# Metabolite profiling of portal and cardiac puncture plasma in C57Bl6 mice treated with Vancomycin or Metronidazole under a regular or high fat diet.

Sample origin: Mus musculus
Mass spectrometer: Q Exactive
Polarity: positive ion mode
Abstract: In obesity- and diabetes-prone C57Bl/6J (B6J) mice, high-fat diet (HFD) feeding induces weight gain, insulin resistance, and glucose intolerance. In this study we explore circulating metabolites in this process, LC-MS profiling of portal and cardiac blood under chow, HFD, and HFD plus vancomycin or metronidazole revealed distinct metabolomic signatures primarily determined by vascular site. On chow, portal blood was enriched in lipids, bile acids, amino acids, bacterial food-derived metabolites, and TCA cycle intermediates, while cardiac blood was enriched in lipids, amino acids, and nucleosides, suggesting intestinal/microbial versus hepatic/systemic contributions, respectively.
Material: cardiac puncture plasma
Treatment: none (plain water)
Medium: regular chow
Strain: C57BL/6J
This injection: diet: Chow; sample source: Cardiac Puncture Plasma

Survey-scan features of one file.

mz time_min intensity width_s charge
371.098 1.57 1.0e6 4 1
554.172 1.57 6.7e5 4 1
447.344 1.57 6.4e5 4 1
682.357 1.57 4.5e5 5 -
419.313 1.57 4.5e5 4 -
488.392 1.57 2.2e5 6 1
223.062 1.58 4.6e5 5 -
149.023 1.58 1.1e6 6 1
371.313 1.58 6.0e5 4 1
409.181 1.58 2.4e5 4 1
430.373 1.58 2.2e6 4 -
531.271 1.58 8.0e5 4 1
548.298 1.58 6.5e5 4 1
363.250 1.58 3.9e5 4 -
393.203 1.58 3.8e5 4 -
72.701 1.58 3.1e5 5 -
297.080 1.58 2.8e5 4 -
445.117 1.58 2.4e5 5 1
683.360 1.58 1.8e5 5 -
377.226 1.60 5.3e5 4 1
431.376 1.60 3.5e5 4 -
474.376 1.60 3.3e5 4 -
463.128 1.60 3.0e5 3 -
202.016 1.60 2.5e5 3 -
746.498 1.60 2.2e5 4 1
475.376 1.60 2.0e5 5 -
443.334 1.60 1.8e5 4 -
572.412 1.60 1.8e5 4 1
420.329 1.61 7.2e5 4 1
367.282 1.61 3.9e5 3 1
618.416 1.61 2.7e5 5 -
632.432 1.61 2.2e5 4 1
788.280 1.61 1.9e5 4 1
172.114 1.61 2.2e6 5 1
544.382 1.61 1.0e6 4 1
558.396 1.61 9.7e5 4 1
518.366 1.61 7.5e5 4 1
279.230 1.61 6.2e5 8 -
433.332 1.61 4.8e5 4 1
446.345 1.61 4.1e5 4 -
460.360 1.61 4.1e5 4 1
353.118 1.61 3.5e5 4 1
732.483 1.61 2.6e5 4 -
431.349 1.61 1.9e5 3 -
448.397 1.61 1.8e5 4 -
397.292 1.62 3.6e5 4 1
345.254 1.62 2.6e5 3 -
518.402 1.62 2.4e5 4 -
130.060 1.62 2.1e5 12 -
730.467 1.62 1.9e5 5 -
415.303 1.62 1.7e6 4 1
251.045 1.62 4.0e5 3 -
144.981 1.62 3.4e5 1 -
172.169 1.62 3.4e5 3 -
349.271 1.62 2.9e5 4 1
535.321 1.62 2.8e5 3 -
146.979 1.62 2.2e5 4 -
395.204 1.62 1.8e5 4 -
432.329 1.63 2.0e6 4 -
718.467 1.63 1.6e6 4 1
279.157 1.63 8.6e5 4 1
556.271 1.63 7.4e5 3 1
512.283 1.63 3.9e5 3 1
220.135 1.63 3.6e5 3 -
604.402 1.63 3.3e5 5 1
205.085 1.63 2.7e5 3 -
467.225 1.63 2.0e5 3 -
182.080 1.63 1.6e6 3 1
516.350 1.63 1.2e6 4 1
430.313 1.63 1.2e6 3 1
337.141 1.63 6.4e5 3 1
590.386 1.63 6.1e5 4 1
204.086 1.63 5.2e5 6 -
150.054 1.63 4.9e5 3 -
227.199 1.63 4.7e5 8 1
413.287 1.63 4.5e5 4 1
281.245 1.63 4.3e5 6 -
418.314 1.63 4.2e5 4 -
313.141 1.63 3.6e5 2 -
401.287 1.63 2.8e5 4 -
289.235 1.63 2.5e5 3 -
501.339 1.63 2.0e5 4 -
502.334 1.64 2.1e6 3 1
506.236 1.64 1.4e6 3 1
690.436 1.64 1.3e6 3 1
404.298 1.64 1.1e6 3 1
790.524 1.64 8.5e5 3 1
716.452 1.64 6.4e5 3 1
199.168 1.64 5.7e5 4 1
299.256 1.64 5.7e5 4 1
704.451 1.64 5.4e5 4 1
319.224 1.64 4.3e5 6 1
490.371 1.64 4.2e5 3 -
387.271 1.64 3.8e5 3 -
445.365 1.64 3.1e5 6 -
668.250 1.64 2.9e5 3 1
171.137 1.64 2.8e5 5 -
469.386 1.64 2.3e5 5 -
222.096 1.64 2.0e5 7 -
343.151 1.64 1.1e6 3 1
